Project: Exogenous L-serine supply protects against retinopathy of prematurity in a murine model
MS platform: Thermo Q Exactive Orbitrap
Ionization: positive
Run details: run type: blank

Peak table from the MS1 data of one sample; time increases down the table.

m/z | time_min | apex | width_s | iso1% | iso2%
144.1381 | 2.50 | 5.9e3 | 14 | - | -
258.9749 | 2.55 | 9.5e3 | 154 | - | -
215.1569 | 2.55 | 6.1e3 | 16 | - | -
129.0545 | 2.55 | 5.6e3 | 41 | - | -
316.9778 | 2.57 | 1.8e4 | 162 | - | -
219.8985 | 2.57 | 1.6e4 | 127 | - | -
118.0319 | 2.57 | 6.4e3 | 16 | - | -
152.1066 | 2.57 | 6.2e3 | 8 | - | -
350.0772 | 2.57 | 6.0e3 | 11 | - | -
163.1224 | 2.57 | 5.8e3 | 17 | - | -
304.2473 | 2.57 | 5.7e3 | 20 | - | -
533.4417 | 2.57 | 5.7e3 | 38 | - | -
263.0807 | 2.57 | 5.6e3 | 12 | - | -
252.9964 | 2.57 | 5.5e3 | 24 | - | -
97.9917 | 2.59 | 1.6e4 | 155 | - | -
356.2903 | 2.59 | 1.2e4 | 11 | - | -
359.0246 | 2.59 | 5.8e3 | 36 | - | -
140.0704 | 2.59 | 5.5e3 | 29 | - | -
137.1071 | 2.62 | 1.7e4 | 168 | - | -
469.9372 | 2.62 | 1.0e4 | 64 | - | -
421.3343 | 2.62 | 8.3e3 | 41 | - | -
664.4555 | 2.62 | 7.8e3 | 33 | - | -
128.9534 | 2.62 | 7.6e3 | 94 | - | -
191.0728 | 2.62 | 6.7e3 | 21 | - | -
311.2570 | 2.62 | 6.2e3 | 16 | - | -
172.1326 | 2.62 | 6.1e3 | 13 | - | -
240.9974 | 2.62 | 5.8e3 | 32 | - | -
109.0650 | 2.62 | 5.7e3 | 9 | - | -
121.0316 | 2.62 | 5.7e3 | 8 | - | -
154.0858 | 2.64 | 9.8e3 | 162 | - | -
74.1087 | 2.64 | 9.2e3 | 15 | - | -
114.1138 | 2.64 | 7.4e3 | 15 | - | -
345.0967 | 2.64 | 6.6e3 | 28 | - | -
156.9614 | 2.64 | 6.5e3 | 7 | - | -
259.1896 | 2.64 | 6.4e3 | 45 | - | -
181.1078 | 2.64 | 6.0e3 | 8 | - | -
220.9901 | 2.64 | 5.7e3 | 71 | - | -
245.0235 | 2.66 | 1.1e4 | 92 | - | -
388.3411 | 2.66 | 8.5e3 | 58 | - | -
224.0478 | 2.66 | 6.2e3 | 9 | - | -
267.0342 | 2.68 | 2.5e4 | 180 | - | -
166.0205 | 2.68 | 2.1e4 | 159 | - | -
133.1010 | 2.68 | 7.3e3 | 16 | - | -
206.0242 | 2.68 | 7.0e3 | 89 | - | -
638.5701 | 2.68 | 6.5e3 | 13 | - | -
254.9744 | 2.68 | 6.3e3 | 25 | - | -
225.1954 | 2.68 | 6.3e3 | 21 | - | -
73.0654 | 2.68 | 6.1e3 | 16 | - | -
145.0138 | 2.70 | 4.0e4 | 14 | - | -
166.0243 | 2.70 | 1.8e4 | 156 | - | -
292.0740 | 2.70 | 6.9e3 | 56 | - | -
885.3669 | 2.73 | 9.2e3 | 7 | - | -
902.3923 | 2.73 | 9.1e3 | 7 | - | -
172.0420 | 2.73 | 7.0e3 | 42 | - | -
125.0960 | 2.73 | 6.4e3 | 67 | - | -
151.0862 | 2.73 | 5.9e3 | 21 | - | -
471.1041 | 2.75 | 4.1e4 | 12 | - | -
628.1935 | 2.75 | 2.6e4 | 11 | - | -
473.1016 | 2.75 | 2.5e4 | 9 | - | -
554.1742 | 2.75 | 2.3e4 | 11 | - | -
702.2117 | 2.75 | 1.8e4 | 8 | 62 | -
630.1917 | 2.75 | 1.3e4 | 5 | - | -
467.1181 | 2.75 | 1.1e4 | 7 | - | -
372.1495 | 2.75 | 8.7e3 | 113 | - | -
409.1821 | 2.80 | 2.4e4 | 11 | - | -
247.1658 | 2.80 | 7.7e3 | 158 | - | -
144.9498 | 2.82 | 4.0e4 | 21 | - | -
344.0748 | 2.82 | 3.4e4 | 12 | - | -
145.9789 | 2.82 | 2.8e4 | 165 | - | -
445.1190 | 2.82 | 1.6e4 | 9 | - | -
431.0350 | 2.84 | 2.6e4 | 6 | - | -
346.0705 | 2.84 | 1.8e4 | 8 | - | -
353.9352 | 2.84 | 1.7e4 | 165 | - | -
373.0968 | 2.84 | 1.4e4 | 8 | - | -
473.3191 | 2.84 | 1.0e4 | 13 | - | -
356.0682 | 2.84 | 9.7e3 | 7 | - | -
391.0042 | 2.86 | 3.6e4 | 6 | - | -
361.2209 | 2.86 | 3.2e4 | 11 | - | -
190.0708 | 2.86 | 2.9e4 | 11 | - | -
380.9881 | 2.86 | 2.8e4 | 9 | - | -
399.2489 | 2.86 | 2.1e4 | 5 | - | -
205.0855 | 2.86 | 2.0e4 | 5 | - | -
321.2050 | 2.86 | 1.5e4 | 6 | - | -
435.2941 | 2.86 | 1.3e4 | 5 | - | -
446.9037 | 2.88 | 4.0e4 | 15 | - | -
298.0811 | 2.88 | 3.7e4 | 9 | - | -
605.9338 | 2.88 | 3.2e4 | 6 | - | -
389.1106 | 2.88 | 3.1e4 | 14 | - | -
448.9019 | 2.88 | 3.1e4 | 12 | - | -
466.1747 | 2.88 | 2.8e4 | 7 | - | -
266.1377 | 2.88 | 2.3e4 | 6 | - | -
316.2837 | 2.88 | 2.2e4 | 6 | - | -
463.1291 | 2.88 | 1.9e4 | 12 | - | -
343.9463 | 2.90 | 3.8e4 | 11 | - | -
252.9964 | 2.90 | 3.8e4 | 9 | - | -
148.9897 | 2.90 | 3.8e4 | 8 | - | -
451.1635 | 2.90 | 3.6e4 | 12 | - | -
342.8320 | 2.90 | 3.0e4 | 12 | - | -
332.1187 | 2.90 | 2.8e4 | 7 | - | -
159.9874 | 2.90 | 2.6e4 | 6 | - | -
281.2466 | 2.90 | 2.4e4 | 9 | - | -
88.4594 | 2.90 | 2.3e4 | 7 | - | -
250.1177 | 2.90 | 1.8e4 | 6 | - | -
253.2155 | 2.93 | 4.4e4 | 11 | - | -
258.9860 | 2.93 | 4.3e4 | 11 | - | -
376.3914 | 2.93 | 3.7e4 | 9 | - | -
295.2260 | 2.93 | 3.1e4 | 13 | - | -
249.1841 | 2.93 | 3.0e4 | 16 | - | -
153.1270 | 2.93 | 3.0e4 | 13 | - | -
209.1894 | 2.93 | 3.0e4 | 9 | - | -
305.9135 | 2.93 | 2.8e4 | 13 | - | -
201.1631 | 2.93 | 2.8e4 | 9 | - | -
201.0508 | 2.93 | 2.7e4 | 8 | - | -
529.8659 | 2.93 | 2.7e4 | 6 | - | -
174.1273 | 2.93 | 2.6e4 | 13 | - | -
224.9476 | 2.93 | 2.5e4 | 6 | - | -
253.1790 | 2.93 | 2.4e4 | 17 | - | -
293.1737 | 2.93 | 2.1e4 | 17 | - | -
235.2050 | 2.93 | 1.9e4 | 8 | - | -
161.1320 | 2.93 | 1.9e4 | 19 | - | -
217.1217 | 2.96 | 4.6e4 | 8 | - | -
78.3590 | 2.96 | 4.4e4 | 8 | - | -
331.1294 | 2.96 | 4.4e4 | 11 | - | -
200.9331 | 2.96 | 4.3e4 | 7 | - | -
219.1737 | 2.96 | 4.1e4 | 11 | - | -
558.4197 | 2.96 | 4.1e4 | 10 | - | -
343.0631 | 2.96 | 4.0e4 | 10 | - | -
81.0704 | 2.96 | 4.0e4 | 28 | - | -
162.0401 | 2.96 | 3.9e4 | 9 | - | -
112.0758 | 2.96 | 3.9e4 | 12 | - | -
194.1534 | 2.96 | 3.8e4 | 421 | - | -
218.9549 | 2.96 | 3.8e4 | 9 | - | -
84.6828 | 2.96 | 3.7e4 | 11 | - | -
279.2310 | 2.96 | 3.6e4 | 15 | - | -
86.0064 | 2.96 | 3.5e4 | 6 | - | -
307.2468 | 2.96 | 3.4e4 | 8 | - | -
298.9301 | 2.96 | 3.3e4 | 8 | - | -
69.8941 | 2.96 | 3.1e4 | 12 | - | -
408.8703 | 2.96 | 3.0e4 | 13 | - | -
130.0860 | 2.96 | 3.0e4 | 15 | - | -
420.3309 | 2.96 | 3.0e4 | 176 | - | -
199.1686 | 2.96 | 2.8e4 | 28 | - | -
88.4601 | 2.96 | 2.8e4 | 8 | - | -
223.1687 | 2.96 | 2.8e4 | 17 | - | -
364.2683 | 2.96 | 2.7e4 | 66 | - | -
310.9755 | 2.96 | 2.6e4 | 10 | - | -
291.1933 | 2.96 | 2.6e4 | 9 | - | -
396.3308 | 2.96 | 2.5e4 | 9 | - | -
146.0630 | 2.96 | 2.5e4 | 10 | - | -
133.9981 | 2.96 | 2.4e4 | 13 | - | -
227.1998 | 2.96 | 2.2e4 | 11 | - | -
93.0407 | 2.96 | 2.2e4 | 76 | - | -
78.3280 | 2.96 | 2.2e4 | 8 | - | -
179.1425 | 2.96 | 2.2e4 | 17 | - | -
462.1592 | 2.96 | 2.0e4 | 11 | - | -
357.0485 | 2.96 | 2.0e4 | 12 | - | -
279.5771 | 2.96 | 1.8e4 | 7 | - | -
100.6477 | 2.96 | 1.7e4 | 13 | - | -
115.5391 | 2.96 | 1.7e4 | 9 | - | -
297.1688 | 2.99 | 4.3e4 | 6 | - | -
225.1955 | 2.99 | 4.2e4 | 8 | - | -
179.1062 | 2.99 | 4.1e4 | 19 | - | -
294.2267 | 2.99 | 3.8e4 | 8 | - | -
297.2416 | 2.99 | 3.7e4 | 15 | - | -
244.9864 | 2.99 | 3.5e4 | 8 | - | -
105.0701 | 2.99 | 3.4e4 | 26 | - | -
155.1426 | 2.99 | 3.3e4 | 9 | - | -
288.2524 | 2.99 | 3.2e4 | 11 | - | -
237.1477 | 2.99 | 3.1e4 | 10 | - | -
177.1269 | 2.99 | 3.0e4 | 19 | - | -
251.1635 | 2.99 | 2.9e4 | 22 | - | -
225.1479 | 2.99 | 2.9e4 | 10 | - | -
191.1424 | 2.99 | 2.8e4 | 10 | - | -
137.0595 | 2.99 | 2.8e4 | 12 | - | -
299.1996 | 2.99 | 2.8e4 | 17 | - | -
175.1112 | 2.99 | 2.7e4 | 10 | - | -
240.1950 | 2.99 | 2.7e4 | 10 | - | -
210.1846 | 2.99 | 2.6e4 | 12 | - | -
99.0444 | 2.99 | 2.5e4 | 22 | - | -
195.1010 | 2.99 | 2.5e4 | 15 | - | -
307.9184 | 2.99 | 2.5e4 | 8 | - | -
367.8441 | 2.99 | 2.3e4 | 19 | - | -
253.1427 | 2.99 | 1.7e4 | 12 | - | -
317.2101 | 3.02 | 4.2e4 | 12 | - | -
235.0958 | 3.02 | 4.2e4 | 7 | - | -
135.1166 | 3.02 | 4.1e4 | 13 | - | -
187.1258 | 3.02 | 4.1e4 | 16 | - | -
123.0440 | 3.02 | 3.9e4 | 11 | - | -
106.0323 | 3.02 | 3.9e4 | 12 | - | -
273.9767 | 3.02 | 3.9e4 | 7 | - | -
163.1113 | 3.02 | 3.8e4 | 9 | - | -
302.8196 | 3.02 | 3.8e4 | 13 | - | -
151.1114 | 3.02 | 3.6e4 | 25 | - | -
195.1374 | 3.02 | 3.3e4 | 22 | - | -
184.1690 | 3.02 | 3.0e4 | 7 | - | -
406.8726 | 3.02 | 2.9e4 | 15 | - | -
301.2152 | 3.02 | 2.9e4 | 13 | - | -
72.0449 | 3.02 | 2.9e4 | 20 | - | -
107.0858 | 3.02 | 2.8e4 | 37 | - | -
135.0802 | 3.02 | 2.7e4 | 37 | - | -
